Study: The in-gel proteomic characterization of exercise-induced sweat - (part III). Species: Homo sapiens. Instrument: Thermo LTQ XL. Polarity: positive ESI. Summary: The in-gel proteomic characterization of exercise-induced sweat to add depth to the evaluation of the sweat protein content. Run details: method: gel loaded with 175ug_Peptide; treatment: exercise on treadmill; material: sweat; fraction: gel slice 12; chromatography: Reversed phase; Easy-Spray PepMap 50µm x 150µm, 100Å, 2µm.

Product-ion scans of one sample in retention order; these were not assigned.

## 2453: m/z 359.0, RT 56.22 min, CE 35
212.1 / 2%, 245.1 / 2%, 256.2 / 2%, 269.0 / 3%, 271.1 / 4%, 284.3 / 3%
285.2 / 4%, 298.6 / 3%, 301.2 / 5%, 302.9 / 2%, 312.9 / 3%, 314.5 / 4%
315.1 / 7%, 318.0 / 9%, 320.6 / 2%, 323.1 / 5%, 330.4 / 4%, 331.1 / 4%
338.8 / 9%, 339.6 / 2%, 340.9 / 100%, 342.0 / 3%, 358.8 / 8%

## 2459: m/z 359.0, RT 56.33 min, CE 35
212.0 / 4%, 245.1 / 3%, 251.1 / 3%, 265.0 / 4%, 268.9 / 4%, 270.0 / 6%
271.1 / 2%, 284.2 / 3%, 287.2 / 3%, 296.2 / 3%, 298.9 / 3%, 302.2 / 3%
314.5 / 3%, 315.2 / 9%, 317.6 / 14%, 318.3 / 4%, 323.1 / 8%, 327.0 / 5%
329.1 / 3%, 330.7 / 7%, 335.6 / 3%, 338.2 / 3%, 339.1 / 7%, 340.4 / 34%
341.1 / 100%, 342.1 / 5%, 344.2 / 3%, 358.8 / 8%

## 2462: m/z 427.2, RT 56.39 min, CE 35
312.6 / 3%, 313.6 / 3%, 331.0 / 3%, 332.9 / 11%, 339.4 / 3%, 351.2 / 4%
353.2 / 3%, 355.1 / 5%, 367.2 / 6%, 368.2 / 5%, 369.1 / 6%, 380.4 / 4%
381.3 / 3%, 382.9 / 17%, 384.1 / 4%, 385.1 / 3%, 386.0 / 13%, 388.9 / 4%
390.9 / 13%, 391.9 / 3%, 398.6 / 3%, 399.3 / 5%, 407.1 / 13%, 408.2 / 10%
409.0 / 100%, 409.9 / 15%, 425.2 / 3%, 426.9 / 11%

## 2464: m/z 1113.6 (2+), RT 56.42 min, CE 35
958.8 / 31%, 976.8 / 48%, 999.0 / 37%, 1041.9 / 30%, 1045.8 / 26%, 1046.6 / 56%
1053.5 / 30%, 1067.1 / 27%, 1075.2 / 26%, 1076.9 / 71%, 1091.2 / 24%, 1093.0 / 36%
1094.8 / 82%, 1095.6 / 56%, 1096.9 / 28%, 1158.6 / 31%, 1171.7 / 64%, 1192.2 / 28%
1210.5 / 43%, 1213.4 / 31%, 1224.9 / 43%, 1252.8 / 34%, 1254.0 / 55%, 1281.8 / 100%
1303.5 / 25%, 1322.2 / 28%, 1343.9 / 37%, 1437.9 / 36%

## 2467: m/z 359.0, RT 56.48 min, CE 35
212.2 / 3%, 264.9 / 6%, 268.1 / 3%, 269.1 / 5%, 270.2 / 6%, 289.0 / 3%
297.0 / 3%, 299.5 / 4%, 301.0 / 3%, 305.0 / 4%, 313.0 / 3%, 315.0 / 13%
317.1 / 4%, 317.9 / 10%, 321.1 / 3%, 322.6 / 3%, 323.4 / 3%, 327.1 / 6%
329.4 / 4%, 330.4 / 7%, 331.2 / 7%, 338.4 / 5%, 339.2 / 8%, 340.3 / 26%
341.0 / 100%, 342.1 / 6%, 357.5 / 4%, 358.8 / 12%

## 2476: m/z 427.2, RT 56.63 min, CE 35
299.2 / 3%, 301.1 / 3%, 302.8 / 2%, 313.0 / 9%, 333.0 / 12%, 334.0 / 4%
341.0 / 2%, 343.0 / 3%, 353.7 / 3%, 355.1 / 5%, 365.3 / 5%, 367.1 / 6%
368.2 / 5%, 369.2 / 5%, 371.1 / 3%, 381.3 / 9%, 382.9 / 13%, 384.1 / 3%
385.9 / 7%, 388.9 / 3%, 391.1 / 12%, 392.1 / 2%, 399.1 / 7%, 407.0 / 9%
408.3 / 28%, 409.1 / 100%, 410.1 / 10%, 426.9 / 8%

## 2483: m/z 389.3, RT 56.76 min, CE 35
253.1 / 4%, 271.2 / 14%, 295.0 / 3%, 317.2 / 7%, 334.7 / 4%, 335.3 / 33%
348.0 / 2%, 353.2 / 98%, 369.0 / 4%, 371.1 / 100%, 372.1 / 3%

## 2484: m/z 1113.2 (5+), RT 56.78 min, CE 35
836.5 / 33%, 951.8 / 26%, 960.1 / 19%, 967.1 / 20%, 998.9 / 49%, 1002.8 / 25%
1052.8 / 36%, 1054.1 / 18%, 1056.5 / 19%, 1074.2 / 20%, 1075.2 / 26%, 1076.6 / 49%
1077.4 / 43%, 1088.7 / 29%, 1092.4 / 56%, 1093.4 / 22%, 1094.4 / 100%, 1095.3 / 62%
1171.7 / 20%, 1188.1 / 26%, 1201.4 / 24%, 1221.2 / 39%, 1225.0 / 55%, 1226.1 / 19%
1253.4 / 19%, 1343.2 / 28%, 1437.6 / 18%, 1438.7 / 21%

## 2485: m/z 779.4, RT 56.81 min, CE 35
437.3 / 6%, 480.2 / 6%, 551.4 / 7%, 643.2 / 11%, 664.3 / 11%, 665.1 / 23%
666.2 / 12%, 675.4 / 5%, 676.8 / 5%, 683.1 / 7%, 684.9 / 8%, 686.0 / 5%
693.8 / 7%, 694.5 / 9%, 720.0 / 10%, 733.2 / 8%, 734.3 / 8%, 735.1 / 16%
741.3 / 7%, 742.5 / 9%, 743.2 / 27%, 744.4 / 6%, 751.3 / 12%, 758.8 / 18%
759.4 / 15%, 760.5 / 25%, 761.2 / 100%, 762.3 / 32%

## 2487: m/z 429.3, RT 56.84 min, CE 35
285.1 / 3%, 335.0 / 18%, 336.0 / 4%, 341.0 / 73%, 353.5 / 3%, 354.7 / 3%
357.3 / 3%, 358.3 / 5%, 367.2 / 4%, 369.1 / 4%, 370.1 / 3%, 371.1 / 7%
374.8 / 8%, 382.9 / 4%, 384.3 / 4%, 385.2 / 8%, 386.3 / 3%, 387.8 / 9%
393.0 / 18%, 394.0 / 4%, 401.2 / 8%, 402.0 / 5%, 409.1 / 6%, 410.4 / 37%
411.1 / 100%, 412.1 / 17%, 413.0 / 6%, 429.4 / 5%

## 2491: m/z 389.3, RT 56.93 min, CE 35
253.1 / 3%, 271.1 / 12%, 295.0 / 7%, 295.9 / 4%, 303.1 / 4%, 304.3 / 2%
317.2 / 7%, 329.2 / 3%, 330.0 / 2%, 331.1 / 3%, 332.9 / 2%, 335.3 / 26%
345.0 / 9%, 345.9 / 2%, 347.2 / 3%, 347.9 / 8%, 348.8 / 2%, 351.2 / 2%
353.2 / 69%, 354.0 / 2%, 360.1 / 2%, 361.1 / 3%, 369.2 / 5%, 370.5 / 18%
371.2 / 100%, 372.1 / 13%, 389.1 / 5%

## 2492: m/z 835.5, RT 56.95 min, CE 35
428.7 / 13%, 429.3 / 46%, 556.9 / 7%, 677.3 / 7%, 699.0 / 25%, 708.3 / 6%
721.1 / 35%, 722.0 / 9%, 737.1 / 6%, 739.1 / 20%, 740.9 / 7%, 742.0 / 10%
747.3 / 8%, 774.9 / 12%, 775.8 / 22%, 776.8 / 13%, 778.2 / 8%, 788.8 / 13%
789.4 / 12%, 790.6 / 18%, 791.8 / 9%, 796.9 / 10%, 799.1 / 50%, 800.1 / 9%
815.1 / 33%, 816.5 / 38%, 817.1 / 100%, 817.9 / 18%

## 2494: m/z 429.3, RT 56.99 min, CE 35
301.0 / 9%, 315.2 / 4%, 334.7 / 8%, 335.3 / 7%, 341.1 / 100%, 355.7 / 5%
356.8 / 4%, 358.6 / 12%, 369.3 / 5%, 370.0 / 5%, 373.1 / 4%, 374.3 / 5%
375.1 / 5%, 383.1 / 10%, 385.0 / 12%, 386.0 / 4%, 387.0 / 6%, 388.0 / 14%
388.8 / 6%, 391.0 / 4%, 392.5 / 6%, 393.2 / 14%, 399.3 / 5%, 401.2 / 8%
409.1 / 9%, 410.5 / 32%, 411.1 / 97%, 412.2 / 19%

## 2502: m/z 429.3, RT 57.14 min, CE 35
281.3 / 4%, 301.0 / 4%, 314.8 / 4%, 335.0 / 13%, 340.9 / 83%, 343.6 / 3%
356.9 / 7%, 358.9 / 8%, 367.2 / 5%, 369.4 / 3%, 371.0 / 4%, 374.9 / 5%
383.1 / 7%, 384.5 / 5%, 385.2 / 16%, 387.4 / 6%, 388.0 / 12%, 391.1 / 4%
393.0 / 22%, 394.1 / 4%, 400.0 / 4%, 401.3 / 9%, 408.7 / 6%, 409.3 / 13%
410.4 / 39%, 411.1 / 100%, 412.1 / 26%, 429.0 / 6%

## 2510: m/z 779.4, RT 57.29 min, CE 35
480.2 / 8%, 534.3 / 10%, 551.7 / 9%, 621.3 / 8%, 642.9 / 17%, 646.8 / 10%
664.7 / 40%, 665.7 / 10%, 666.5 / 11%, 683.2 / 7%, 693.6 / 7%, 706.1 / 7%
717.1 / 7%, 718.8 / 9%, 719.7 / 12%, 732.7 / 8%, 733.4 / 10%, 734.5 / 15%
735.1 / 7%, 740.9 / 10%, 742.2 / 8%, 743.1 / 39%, 744.2 / 6%, 751.2 / 19%
759.0 / 28%, 760.2 / 15%, 761.1 / 100%, 762.5 / 52%

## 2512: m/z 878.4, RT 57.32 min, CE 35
650.6 / 11%, 664.4 / 14%, 692.4 / 13%, 722.3 / 11%, 741.9 / 21%, 748.3 / 10%
749.3 / 7%, 763.9 / 43%, 764.6 / 12%, 765.5 / 35%, 782.6 / 8%, 798.3 / 8%
805.7 / 7%, 818.7 / 23%, 832.0 / 9%, 833.6 / 25%, 834.3 / 9%, 835.0 / 9%
840.1 / 9%, 841.9 / 21%, 843.0 / 11%, 847.9 / 10%, 849.7 / 10%, 850.4 / 32%
858.3 / 16%, 859.5 / 34%, 860.3 / 100%, 861.4 / 68%

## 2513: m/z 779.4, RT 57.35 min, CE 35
480.3 / 10%, 550.7 / 6%, 551.5 / 15%, 609.0 / 5%, 642.6 / 10%, 647.3 / 8%
664.7 / 42%, 665.6 / 5%, 666.4 / 20%, 683.2 / 6%, 684.6 / 9%, 707.3 / 9%
716.1 / 9%, 718.5 / 9%, 719.6 / 17%, 720.3 / 5%, 733.0 / 8%, 734.7 / 9%
735.6 / 7%, 742.1 / 6%, 743.1 / 33%, 744.3 / 6%, 750.9 / 8%, 751.5 / 9%
759.0 / 27%, 760.1 / 14%, 761.1 / 100%, 762.4 / 46%

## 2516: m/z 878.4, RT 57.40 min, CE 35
551.4 / 9%, 664.4 / 6%, 692.5 / 7%, 717.9 / 7%, 743.5 / 8%, 761.0 / 6%
763.7 / 20%, 764.8 / 24%, 765.6 / 29%, 779.2 / 10%, 782.1 / 9%, 815.5 / 9%
818.1 / 14%, 818.9 / 20%, 831.4 / 12%, 832.2 / 6%, 833.4 / 20%, 834.3 / 10%
840.0 / 14%, 841.4 / 6%, 842.0 / 14%, 843.4 / 18%, 850.4 / 32%, 858.1 / 12%
858.8 / 6%, 859.8 / 63%, 860.5 / 100%, 861.6 / 71%

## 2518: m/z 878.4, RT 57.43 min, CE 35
536.4 / 9%, 551.3 / 12%, 579.5 / 8%, 649.8 / 11%, 651.5 / 9%, 664.6 / 15%
708.0 / 9%, 749.6 / 9%, 761.5 / 12%, 763.5 / 22%, 764.4 / 29%, 765.4 / 47%
791.4 / 8%, 815.8 / 9%, 817.2 / 9%, 818.8 / 34%, 831.8 / 20%, 833.4 / 22%
834.5 / 10%, 841.7 / 18%, 842.3 / 18%, 843.5 / 19%, 850.6 / 52%, 857.4 / 8%
858.2 / 15%, 859.8 / 75%, 860.6 / 100%, 861.4 / 65%

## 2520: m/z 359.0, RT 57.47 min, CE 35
213.1 / 3%, 227.2 / 3%, 245.1 / 4%, 246.0 / 2%, 256.4 / 2%, 264.9 / 7%
269.0 / 2%, 270.1 / 5%, 285.1 / 6%, 296.8 / 4%, 299.1 / 4%, 300.4 / 3%
311.0 / 2%, 312.7 / 4%, 313.4 / 4%, 314.2 / 3%, 315.2 / 9%, 317.8 / 13%
321.5 / 2%, 323.1 / 7%, 327.0 / 5%, 330.1 / 2%, 331.0 / 10%, 339.0 / 11%
340.4 / 25%, 341.1 / 100%, 342.0 / 8%, 359.1 / 7%

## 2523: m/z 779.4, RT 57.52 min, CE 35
375.3 / 5%, 480.3 / 6%, 551.3 / 8%, 561.2 / 9%, 636.3 / 5%, 643.0 / 16%
647.5 / 8%, 648.5 / 5%, 664.4 / 20%, 665.3 / 19%, 666.3 / 13%, 679.0 / 5%
683.1 / 9%, 707.3 / 6%, 717.2 / 6%, 719.0 / 13%, 719.8 / 14%, 732.9 / 6%
734.7 / 11%, 741.1 / 10%, 742.3 / 6%, 743.2 / 23%, 744.4 / 13%, 751.4 / 13%
758.7 / 14%, 760.1 / 15%, 761.1 / 100%, 762.4 / 46%

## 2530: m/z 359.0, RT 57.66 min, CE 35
213.2 / 3%, 229.1 / 5%, 269.0 / 9%, 270.0 / 4%, 270.9 / 5%, 273.0 / 4%
284.8 / 5%, 287.3 / 4%, 299.2 / 5%, 300.9 / 6%, 301.9 / 4%, 312.2 / 4%
313.3 / 8%, 315.0 / 9%, 316.1 / 3%, 317.6 / 7%, 318.3 / 5%, 322.9 / 9%
327.0 / 6%, 329.1 / 4%, 330.1 / 6%, 331.2 / 9%, 339.0 / 17%, 340.3 / 32%
341.1 / 100%, 342.2 / 6%, 343.0 / 4%, 359.0 / 5%

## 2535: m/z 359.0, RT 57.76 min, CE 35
212.1 / 5%, 213.1 / 3%, 227.0 / 3%, 233.2 / 4%, 268.9 / 5%, 270.0 / 6%
271.0 / 5%, 285.1 / 3%, 287.6 / 4%, 299.2 / 4%, 300.7 / 3%, 302.1 / 4%
313.1 / 5%, 314.2 / 5%, 315.1 / 9%, 316.2 / 6%, 317.2 / 4%, 318.1 / 10%
323.2 / 6%, 326.9 / 7%, 330.3 / 9%, 331.3 / 7%, 339.1 / 11%, 340.3 / 30%
341.1 / 100%, 342.2 / 6%, 343.2 / 3%, 358.8 / 6%

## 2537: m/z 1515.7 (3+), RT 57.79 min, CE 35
865.2 / 53%, 914.6 / 33%, 920.9 / 42%, 1051.3 / 42%, 1221.7 / 59%, 1293.3 / 46%
1404.0 / 38%, 1444.8 / 36%, 1453.2 / 65%, 1456.4 / 57%, 1465.1 / 85%, 1473.8 / 77%
1483.5 / 69%, 1488.0 / 48%, 1490.8 / 65%, 1496.9 / 100%, 1534.6 / 64%, 1580.9 / 42%
1614.6 / 82%, 1664.3 / 63%, 1720.6 / 52%, 1738.3 / 48%, 1749.7 / 42%, 1778.3 / 37%
1786.7 / 55%, 1843.7 / 53%, 1960.9 / 32%, 1979.2 / 34%

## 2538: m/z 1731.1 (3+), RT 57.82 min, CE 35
1123.0 / 10%, 1212.4 / 24%, 1283.3 / 17%, 1328.1 / 40%, 1357.4 / 15%, 1439.1 / 26%
1482.6 / 24%, 1548.1 / 15%, 1631.9 / 12%, 1667.7 / 28%, 1673.7 / 11%, 1687.2 / 20%
1697.9 / 16%, 1701.9 / 21%, 1705.5 / 100%, 1707.4 / 23%, 1711.5 / 9%, 1713.0 / 95%

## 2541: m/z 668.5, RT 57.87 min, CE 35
229.2 / 9%, 239.2 / 2%, 257.1 / 4%, 350.4 / 5%, 351.4 / 8%, 368.3 / 45%
369.3 / 2%, 396.3 / 14%, 414.3 / 10%, 465.4 / 6%, 467.3 / 32%, 485.3 / 46%
493.4 / 12%, 553.8 / 2%, 580.1 / 2%, 606.4 / 6%, 608.4 / 3%, 624.2 / 7%
632.1 / 5%, 640.4 / 2%, 648.0 / 5%, 649.4 / 5%, 650.5 / 100%, 653.2 / 2%

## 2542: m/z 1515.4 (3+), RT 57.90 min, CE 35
607.4 / 33%, 873.3 / 30%, 908.4 / 29%, 933.8 / 32%, 1053.3 / 36%, 1163.4 / 34%
1284.4 / 60%, 1347.3 / 34%, 1420.5 / 64%, 1421.8 / 68%, 1451.4 / 55%, 1453.0 / 34%
1464.8 / 49%, 1468.5 / 56%, 1483.2 / 49%, 1484.3 / 40%, 1487.5 / 37%, 1488.2 / 46%
1495.9 / 84%, 1496.7 / 75%, 1497.6 / 59%, 1522.2 / 70%, 1610.8 / 38%, 1633.6 / 49%
1752.5 / 44%, 1798.0 / 71%, 1864.0 / 54%, 1958.0 / 100%

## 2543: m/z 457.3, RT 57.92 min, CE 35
329.3 / 2%, 337.3 / 2%, 343.3 / 2%, 363.2 / 2%, 383.2 / 6%, 393.2 / 3%
395.2 / 2%, 397.2 / 2%, 401.4 / 7%, 411.2 / 100%, 413.0 / 5%, 414.0 / 3%
415.0 / 2%, 415.9 / 3%, 419.2 / 3%, 421.1 / 7%, 429.2 / 6%, 437.1 / 6%
438.6 / 16%, 439.2 / 38%, 440.1 / 4%

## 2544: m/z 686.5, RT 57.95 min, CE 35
467.4 / 2%, 511.0 / 4%, 561.2 / 2%, 572.3 / 2%, 615.6 / 3%, 627.1 / 3%
640.3 / 2%, 641.6 / 6%, 642.4 / 3%, 643.5 / 2%, 648.0 / 4%, 650.3 / 9%
651.3 / 3%, 657.3 / 2%, 666.2 / 5%, 667.9 / 31%, 668.6 / 100%

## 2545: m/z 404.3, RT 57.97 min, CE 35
186.0 / 15%, 212.1 / 6%, 217.2 / 6%, 229.2 / 100%, 247.1 / 89%, 260.2 / 4%
289.1 / 4%, 317.3 / 4%, 329.6 / 5%, 348.1 / 4%, 357.3 / 5%, 358.2 / 7%
359.0 / 7%, 360.1 / 11%, 361.1 / 9%, 362.5 / 7%, 363.3 / 10%, 366.1 / 5%
368.3 / 40%, 369.1 / 5%, 375.4 / 5%, 376.2 / 14%, 377.3 / 6%, 385.2 / 47%
386.1 / 78%, 387.2 / 27%, 388.1 / 23%, 389.1 / 19%

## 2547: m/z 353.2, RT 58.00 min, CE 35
197.2 / 3%, 209.3 / 2%, 211.0 / 3%, 225.2 / 5%, 235.2 / 4%, 239.2 / 6%
243.1 / 10%, 245.1 / 3%, 251.2 / 3%, 252.3 / 2%, 253.2 / 13%, 265.2 / 3%
271.1 / 31%, 279.1 / 3%, 285.2 / 5%, 291.2 / 4%, 293.3 / 5%, 297.2 / 4%
306.6 / 3%, 307.3 / 13%, 309.2 / 3%, 311.2 / 4%, 317.2 / 28%, 318.1 / 3%
325.1 / 5%, 333.0 / 3%, 335.2 / 100%, 336.1 / 4%

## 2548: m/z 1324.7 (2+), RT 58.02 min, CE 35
504.3 / 31%, 633.4 / 32%, 720.5 / 35%, 833.6 / 32%, 980.6 / 70%, 1127.9 / 39%
1211.2 / 33%, 1221.4 / 54%, 1231.4 / 32%, 1270.0 / 63%, 1281.0 / 40%, 1288.2 / 28%
1292.1 / 27%, 1297.5 / 28%, 1304.3 / 36%, 1306.9 / 55%, 1307.6 / 48%, 1309.2 / 27%
1389.5 / 49%, 1503.6 / 29%, 1588.0 / 35%, 1615.7 / 34%, 1668.8 / 31%, 1669.9 / 34%
1815.7 / 35%, 1831.8 / 100%, 1928.9 / 62%, 1931.2 / 71%

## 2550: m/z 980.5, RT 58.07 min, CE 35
466.2 / 10%, 579.5 / 10%, 650.1 / 10%, 669.5 / 8%, 746.7 / 9%, 761.9 / 9%
823.5 / 22%, 856.1 / 9%, 882.3 / 13%, 895.0 / 10%, 918.5 / 20%, 921.8 / 9%
922.8 / 17%, 934.0 / 10%, 934.8 / 15%, 936.0 / 11%, 937.1 / 32%, 942.1 / 19%
943.2 / 12%, 944.2 / 65%, 945.0 / 15%, 948.4 / 13%, 952.2 / 12%, 958.5 / 11%
959.9 / 27%, 961.7 / 92%, 962.4 / 100%, 963.6 / 20%

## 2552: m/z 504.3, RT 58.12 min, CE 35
266.1 / 8%, 282.2 / 5%, 358.4 / 4%, 363.0 / 4%, 376.1 / 5%, 379.2 / 4%
395.3 / 5%, 417.6 / 6%, 430.3 / 6%, 442.3 / 5%, 443.3 / 5%, 444.3 / 5%
446.3 / 5%, 448.2 / 8%, 450.1 / 4%, 458.3 / 10%, 459.2 / 11%, 460.2 / 16%
461.2 / 6%, 467.6 / 11%, 468.4 / 9%, 469.3 / 6%, 475.2 / 5%, 476.2 / 8%
477.1 / 7%, 485.3 / 86%, 486.3 / 100%, 487.3 / 29%

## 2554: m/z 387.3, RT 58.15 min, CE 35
115.1 / 4%, 351.3 / 12%, 369.2 / 100%, 370.3 / 2%

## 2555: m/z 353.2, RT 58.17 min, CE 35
197.1 / 5%, 211.2 / 6%, 223.1 / 4%, 225.1 / 5%, 235.3 / 6%, 239.1 / 5%
243.2 / 10%, 245.2 / 3%, 251.1 / 4%, 253.2 / 14%, 259.3 / 3%, 265.2 / 5%
270.6 / 3%, 271.3 / 25%, 279.2 / 4%, 285.2 / 6%, 293.1 / 10%, 297.2 / 6%
307.2 / 17%, 309.2 / 4%, 311.3 / 4%, 316.7 / 4%, 317.3 / 26%, 318.4 / 5%
325.2 / 7%, 334.5 / 12%, 335.2 / 100%, 336.2 / 3%

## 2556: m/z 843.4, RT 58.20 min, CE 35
495.2 / 4%, 503.1 / 4%, 580.4 / 7%, 606.6 / 6%, 607.5 / 18%, 608.5 / 10%
623.3 / 11%, 624.4 / 11%, 625.3 / 11%, 727.6 / 4%, 753.9 / 4%, 769.5 / 6%
779.5 / 5%, 781.5 / 5%, 782.6 / 5%, 795.3 / 6%, 797.5 / 13%, 798.5 / 19%
799.4 / 9%, 806.5 / 8%, 807.4 / 8%, 814.6 / 5%, 820.5 / 5%, 821.4 / 4%
822.8 / 4%, 824.3 / 35%, 825.3 / 100%, 826.4 / 9%

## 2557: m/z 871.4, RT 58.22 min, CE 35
397.3 / 5%, 619.2 / 4%, 637.4 / 15%, 670.5 / 4%, 677.4 / 15%, 678.5 / 7%
695.7 / 4%, 707.3 / 5%, 725.4 / 13%, 736.9 / 4%, 743.4 / 5%, 785.7 / 5%
809.2 / 9%, 815.4 / 6%, 818.3 / 5%, 824.4 / 5%, 825.2 / 5%, 826.5 / 11%
827.4 / 12%, 834.8 / 17%, 835.6 / 8%, 839.6 / 4%, 841.6 / 5%, 844.0 / 4%
852.5 / 42%, 853.4 / 100%, 854.4 / 12%, 871.7 / 4%

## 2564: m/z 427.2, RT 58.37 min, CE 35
355.3 / 21%, 356.3 / 5%, 373.1 / 100%, 374.3 / 17%, 389.9 / 7%, 391.0 / 13%
392.1 / 2%, 408.3 / 3%, 409.3 / 4%

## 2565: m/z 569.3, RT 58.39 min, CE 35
381.1 / 8%, 409.3 / 6%, 416.3 / 6%, 427.4 / 12%, 437.7 / 7%, 467.4 / 5%
483.5 / 7%, 494.9 / 8%, 507.3 / 9%, 509.2 / 6%, 512.8 / 7%, 515.4 / 7%
516.5 / 5%, 521.2 / 8%, 523.4 / 12%, 524.3 / 23%, 526.2 / 12%, 529.0 / 5%
531.2 / 6%, 532.6 / 6%, 533.4 / 8%, 540.5 / 10%, 541.3 / 20%, 548.5 / 6%
549.6 / 10%, 550.4 / 74%, 551.3 / 100%, 552.1 / 13%

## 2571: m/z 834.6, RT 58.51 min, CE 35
478.5 / 9%, 632.1 / 23%, 633.3 / 27%, 634.5 / 23%, 646.4 / 28%, 647.6 / 24%
648.4 / 44%, 649.5 / 13%, 661.8 / 12%, 662.5 / 57%, 663.4 / 56%, 664.5 / 94%
665.8 / 10%, 719.3 / 11%, 747.8 / 11%, 754.6 / 12%, 771.6 / 10%, 774.9 / 14%
776.7 / 14%, 788.3 / 18%, 790.4 / 10%, 798.3 / 26%, 799.3 / 13%, 806.5 / 14%
814.9 / 23%, 816.2 / 100%, 817.3 / 24%, 834.5 / 10%

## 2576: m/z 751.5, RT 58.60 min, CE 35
302.2 / 3%, 376.2 / 100%

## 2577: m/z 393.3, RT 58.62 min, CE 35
376.3 / 100%

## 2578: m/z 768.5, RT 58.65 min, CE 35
376.2 / 10%, 392.3 / 6%, 430.3 / 6%, 435.7 / 10%, 445.2 / 6%, 521.7 / 6%
535.4 / 5%, 613.4 / 7%, 621.1 / 5%, 667.3 / 8%, 669.0 / 6%, 680.6 / 11%
698.1 / 7%, 704.8 / 6%, 707.6 / 7%, 710.7 / 6%, 712.2 / 6%, 722.4 / 10%
723.4 / 9%, 730.2 / 9%, 732.0 / 13%, 733.1 / 14%, 740.2 / 8%, 748.2 / 14%
749.5 / 18%, 750.6 / 100%, 751.4 / 21%, 768.3 / 10%

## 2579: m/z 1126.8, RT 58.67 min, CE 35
602.5 / 7%, 659.5 / 14%, 662.5 / 11%, 669.5 / 11%, 812.6 / 15%, 839.4 / 6%
876.1 / 6%, 901.8 / 15%, 938.9 / 7%, 976.7 / 9%, 990.9 / 6%, 1014.8 / 9%
1015.7 / 10%, 1024.5 / 5%, 1044.3 / 5%, 1046.0 / 7%, 1055.1 / 14%, 1064.0 / 14%
1066.0 / 7%, 1070.5 / 12%, 1072.5 / 18%, 1079.9 / 5%, 1081.6 / 9%, 1090.5 / 13%
1099.0 / 45%, 1108.7 / 100%, 1109.4 / 8%, 1126.7 / 10%

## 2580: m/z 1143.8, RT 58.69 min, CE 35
411.6 / 10%, 570.3 / 24%, 602.3 / 12%, 613.4 / 10%, 676.8 / 15%, 805.8 / 14%
886.2 / 17%, 915.7 / 16%, 948.6 / 13%, 968.4 / 24%, 974.7 / 23%, 992.5 / 44%
995.5 / 15%, 1002.6 / 12%, 1021.5 / 18%, 1027.0 / 43%, 1028.8 / 32%, 1032.6 / 18%
1055.5 / 21%, 1099.2 / 100%, 1107.7 / 43%, 1108.5 / 27%, 1123.0 / 28%, 1125.4 / 86%
1126.2 / 48%

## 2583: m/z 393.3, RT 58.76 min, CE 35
375.7 / 12%, 376.4 / 100%

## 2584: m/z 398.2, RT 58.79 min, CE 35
123.2 / 11%, 170.9 / 15%, 213.1 / 13%, 227.2 / 21%, 241.5 / 11%, 249.9 / 14%
253.1 / 10%, 271.0 / 10%, 286.3 / 10%, 288.2 / 11%, 312.9 / 13%, 315.2 / 29%
325.5 / 11%, 338.7 / 16%, 351.1 / 10%, 352.3 / 19%, 359.2 / 22%, 362.4 / 24%
363.2 / 22%, 368.1 / 11%, 369.8 / 36%, 370.4 / 16%, 371.1 / 20%, 379.2 / 84%
380.2 / 100%, 381.2 / 39%, 382.1 / 41%, 383.3 / 98%

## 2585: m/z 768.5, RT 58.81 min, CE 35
252.2 / 6%, 373.4 / 12%, 394.1 / 9%, 406.2 / 12%, 408.4 / 13%, 489.7 / 10%
500.0 / 6%, 503.9 / 7%, 526.9 / 10%, 546.1 / 9%, 558.4 / 9%, 598.8 / 8%
622.0 / 6%, 625.2 / 7%, 639.4 / 6%, 682.0 / 6%, 683.2 / 15%, 684.1 / 7%
704.3 / 8%, 706.4 / 6%, 715.1 / 15%, 722.6 / 11%, 725.5 / 8%, 733.4 / 7%
749.7 / 19%, 750.5 / 100%, 751.3 / 29%, 752.5 / 12%

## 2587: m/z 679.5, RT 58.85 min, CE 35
329.1 / 12%, 331.4 / 28%, 371.4 / 23%, 387.5 / 25%, 429.3 / 13%, 434.3 / 14%
492.3 / 24%, 505.5 / 22%, 545.0 / 19%, 545.7 / 12%, 546.5 / 12%, 557.5 / 21%
563.6 / 44%, 577.1 / 15%, 579.3 / 26%, 591.3 / 13%, 603.6 / 40%, 610.9 / 12%
620.4 / 17%, 621.5 / 39%, 622.5 / 35%, 633.4 / 23%, 639.2 / 18%, 640.0 / 12%
642.5 / 12%, 644.4 / 15%, 660.9 / 100%, 661.7 / 31%

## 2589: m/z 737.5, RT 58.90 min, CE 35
273.2 / 4%, 331.2 / 9%, 371.4 / 6%, 387.3 / 6%, 389.3 / 22%, 390.2 / 7%
429.4 / 7%, 445.3 / 8%, 447.4 / 30%, 448.4 / 6%, 487.3 / 12%, 488.3 / 5%
503.4 / 16%, 505.3 / 40%, 506.4 / 10%, 545.6 / 18%, 561.4 / 13%, 563.5 / 30%
564.5 / 9%, 603.5 / 25%, 621.6 / 46%, 622.7 / 13%, 661.6 / 20%, 662.7 / 9%
679.5 / 100%, 680.7 / 29%, 719.4 / 7%, 737.7 / 25%
